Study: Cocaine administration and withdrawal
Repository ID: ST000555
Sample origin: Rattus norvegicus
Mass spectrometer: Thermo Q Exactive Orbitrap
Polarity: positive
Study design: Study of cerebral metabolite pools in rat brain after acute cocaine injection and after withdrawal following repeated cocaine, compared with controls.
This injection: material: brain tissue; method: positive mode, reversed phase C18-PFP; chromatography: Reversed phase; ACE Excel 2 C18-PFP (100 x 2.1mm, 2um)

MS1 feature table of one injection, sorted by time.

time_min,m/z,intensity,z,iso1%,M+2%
3.73,989.2,5.3e4,-,-,-
3.73,815.1,4.9e4,-,-,-
3.73,816.3,4.3e4,-,-,-
3.73,871.7,4.1e4,-,-,-
3.74,869.1,9.3e4,1,51,-
3.74,981.0,5.3e4,-,-,-
3.74,276.2,5.2e4,-,-,-
3.74,932.5,4.9e4,-,-,-
3.74,695.1,4.4e4,-,-,-
3.74,740.9,3.9e4,-,-,-
3.75,954.6,7.5e4,-,-,-
3.75,882.5,7.3e4,-,-,-
3.75,963.4,7.0e4,-,-,-
3.75,926.5,6.3e4,-,-,-
3.75,774.1,6.1e4,-,-,-
3.75,928.3,5.6e4,-,-,-
3.75,960.8,5.5e4,1,57,-
3.75,584.5,5.3e4,-,-,-
3.75,886.4,5.3e4,-,-,-
3.75,922.1,5.0e4,-,-,-
3.75,805.2,4.9e4,-,-,-
3.75,920.8,4.7e4,-,-,-
3.75,438.4,4.5e4,-,-,-
3.75,375.1,4.5e4,-,-,-
3.75,851.2,3.9e4,-,-,-
3.75,909.7,1.0e5,-,-,-
3.75,899.0,8.2e4,-,-,-
3.75,854.1,7.8e4,-,-,-
3.75,881.4,7.3e4,-,-,-
3.75,855.2,7.0e4,-,-,-
3.75,985.0,6.6e4,-,-,-
3.75,874.5,6.0e4,-,-,-
3.75,890.0,5.9e4,-,-,-
3.75,906.4,5.3e4,-,-,-
3.75,979.8,5.2e4,-,-,-
3.75,946.0,4.4e4,-,-,-
3.75,936.4,4.2e4,-,-,-
3.75,996.1,4.1e4,1,51,-
3.76,898.5,1.0e5,1,65,-
3.76,692.4,9.2e4,-,-,-
3.76,975.0,8.5e4,-,-,-
3.76,601.0,7.1e4,-,-,-
3.76,934.7,7.0e4,-,-,-
3.76,976.3,5.9e4,1,50,-
3.76,949.8,5.7e4,-,-,-
3.76,922.5,5.6e4,-,-,-
3.76,939.9,5.5e4,-,-,-
3.76,920.3,5.3e4,-,-,-
3.76,907.4,5.3e4,-,-,-
3.76,781.3,5.0e4,-,-,-
3.76,895.6,4.8e4,-,-,-
3.76,833.1,4.8e4,-,-,-
3.76,859.1,4.8e4,-,-,-
3.76,952.1,4.7e4,-,-,-
3.76,874.0,4.5e4,-,-,-
3.76,917.2,4.5e4,-,-,-
3.76,959.1,4.5e4,-,-,-
3.76,786.0,4.0e4,-,-,-
3.77,436.8,9.2e4,1,40,-
3.77,927.4,5.7e4,-,-,-
3.77,937.5,5.6e4,-,-,-
3.77,797.5,5.3e4,-,-,-
3.77,428.1,5.2e4,-,-,-
3.77,837.9,4.2e4,-,-,-
3.77,795.4,1.3e5,-,-,-
3.77,446.0,8.4e4,-,-,-
3.77,879.4,6.4e4,1,75,-
3.77,775.8,6.1e4,-,-,-
3.77,884.8,4.9e4,1,43,-
3.77,313.2,4.8e4,-,-,-
3.77,710.5,4.4e4,-,-,-
3.78,801.7,4.4e4,-,-,-
3.79,993.7,1.6e5,1,31,-
3.79,879.1,8.1e4,-,-,-
3.79,340.4,6.6e4,-,-,-
3.79,607.3,5.5e4,-,-,-
3.79,889.5,4.6e4,-,-,-
3.79,951.7,4.1e4,-,-,-
3.79,680.1,4.1e4,-,-,-
3.79,490.0,9.5e4,1,29,-
3.79,888.9,6.2e4,-,-,-
3.79,606.5,5.3e4,-,-,-
3.79,193.2,4.9e4,-,-,-
3.80,890.8,1.5e5,-,-,-
3.80,341.1,1.3e5,1,37,-
3.80,903.6,1.2e5,1,85,-
3.80,801.4,1.1e5,1,40,-
3.80,165.1,8.2e4,-,-,-
3.80,868.6,6.6e4,-,-,-
3.80,917.7,6.4e4,-,-,-
3.80,992.3,5.8e4,-,-,-
3.80,991.0,5.6e4,-,-,-
3.80,820.8,5.4e4,-,-,-
3.80,962.9,4.4e4,-,-,-
3.80,631.3,4.4e4,1,53,-
3.80,311.0,4.2e4,-,-,-
3.81,908.7,1.2e5,-,-,-
3.81,899.3,7.7e4,-,-,-
3.81,910.9,6.9e4,-,-,-
3.81,812.4,5.8e4,-,-,-
3.81,460.4,5.5e4,-,-,-
3.81,924.7,5.0e4,-,-,-
3.81,932.8,4.8e4,-,-,-
3.81,914.8,4.7e4,-,-,-
3.81,211.1,4.4e4,-,-,-
3.81,911.4,9.6e4,-,-,-
3.81,998.6,9.5e4,1,65,-
3.81,228.0,8.1e4,1,27,-
3.81,934.6,5.1e4,-,-,-
3.81,991.4,4.5e4,-,-,-
3.81,983.8,4.3e4,1,94,-
3.81,386.2,4.2e4,-,-,-
3.81,921.1,4.2e4,-,-,-
3.82,964.4,1.5e5,1,37,25
3.82,958.8,1.3e5,1,45,-
3.82,970.5,1.0e5,-,-,-
3.82,935.7,9.8e4,1,59,-
3.82,942.9,8.7e4,-,-,-
3.82,959.6,7.2e4,-,-,-
3.82,946.6,7.2e4,-,-,-
3.82,945.6,7.0e4,-,-,-
3.82,932.3,7.0e4,-,-,-
3.82,940.5,6.6e4,-,-,-
3.82,450.2,6.4e4,-,-,-
3.82,351.1,4.8e4,-,-,-
3.82,972.7,4.4e4,1,67,-
3.82,657.3,4.3e4,-,-,-
3.82,967.3,4.1e4,-,-,-
3.83,857.2,9.0e4,-,-,-
3.83,969.9,7.3e4,-,-,-
3.83,755.1,6.5e4,1,42,-
3.83,939.4,4.8e4,-,-,-
3.83,659.7,4.1e4,-,-,-
3.84,936.2,1.4e5,-,-,-
3.84,206.1,1.1e5,-,-,-
3.84,846.3,1.0e5,-,-,-
3.84,952.7,9.5e4,-,-,-
3.84,898.1,7.7e4,-,-,-
3.84,714.8,6.8e4,-,-,-
3.84,963.8,6.3e4,1,96,-
3.84,333.2,6.2e4,-,-,-
3.84,845.5,6.1e4,-,-,-
3.84,977.2,4.7e4,-,-,-
3.84,724.6,4.1e4,-,-,-
3.84,709.1,1.6e5,-,-,-
3.84,321.1,1.2e5,1,31,-
3.84,717.0,9.4e4,-,-,-
3.84,189.1,8.3e4,-,-,-
3.84,374.3,6.4e4,1,40,-
3.84,950.4,6.1e4,1,92,-
3.84,780.7,5.4e4,-,-,-
3.84,781.7,5.2e4,-,-,-
3.84,701.1,4.7e4,-,-,-
3.85,717.8,7.7e4,-,-,-
3.85,869.1,7.3e4,1,39,-
3.85,781.2,6.9e4,-,-,-
3.85,830.1,6.4e4,1,71,-
3.85,722.5,5.1e4,-,-,-
3.85,856.5,4.3e4,-,-,-
3.86,620.0,6.9e4,-,-,-
3.86,628.4,6.3e4,1,65,29
3.86,325.3,5.7e4,1,34,-
3.86,404.1,5.7e4,-,-,-
3.86,926.0,5.2e4,-,-,-
3.86,496.3,5.1e4,1,52,28
3.86,806.3,4.9e4,-,-,-
3.86,996.0,4.6e4,-,-,-
3.86,482.2,4.5e4,-,-,-
3.86,814.5,4.2e4,-,-,-
3.86,767.2,4.0e4,1,51,-
3.86,334.2,1.5e5,1,28,-
3.86,879.3,1.4e5,-,-,-
3.86,303.2,1.4e5,1,30,-
3.86,490.1,1.3e5,-,-,-
3.86,318.2,1.3e5,-,-,-
3.86,693.4,1.3e5,1,47,-
3.86,480.9,1.1e5,-,-,-
3.86,324.3,8.7e4,-,-,-
3.86,627.1,7.7e4,-,-,-
3.86,401.1,6.4e4,-,-,-
3.86,472.4,5.9e4,-,-,-
3.86,979.0,5.9e4,-,-,-
3.86,635.0,5.5e4,-,-,-
3.86,779.6,5.3e4,-,-,-
3.86,134.2,5.1e4,-,-,-
3.86,491.7,5.0e4,-,-,-
3.86,887.0,4.9e4,-,-,-
3.86,402.1,4.9e4,-,-,-
3.86,634.2,4.9e4,-,-,-
3.86,934.2,4.5e4,-,-,-
3.86,410.2,4.0e4,-,-,-
3.87,928.8,1.4e5,-,-,-
3.87,850.4,1.3e5,-,-,-
3.87,317.3,7.3e4,-,-,-
3.87,390.9,5.9e4,-,-,-
3.87,952.9,5.2e4,-,-,-
3.87,708.5,4.9e4,1,72,-
3.87,412.3,4.9e4,-,-,-
3.87,407.4,4.5e4,-,-,-
3.87,619.5,4.5e4,-,-,-
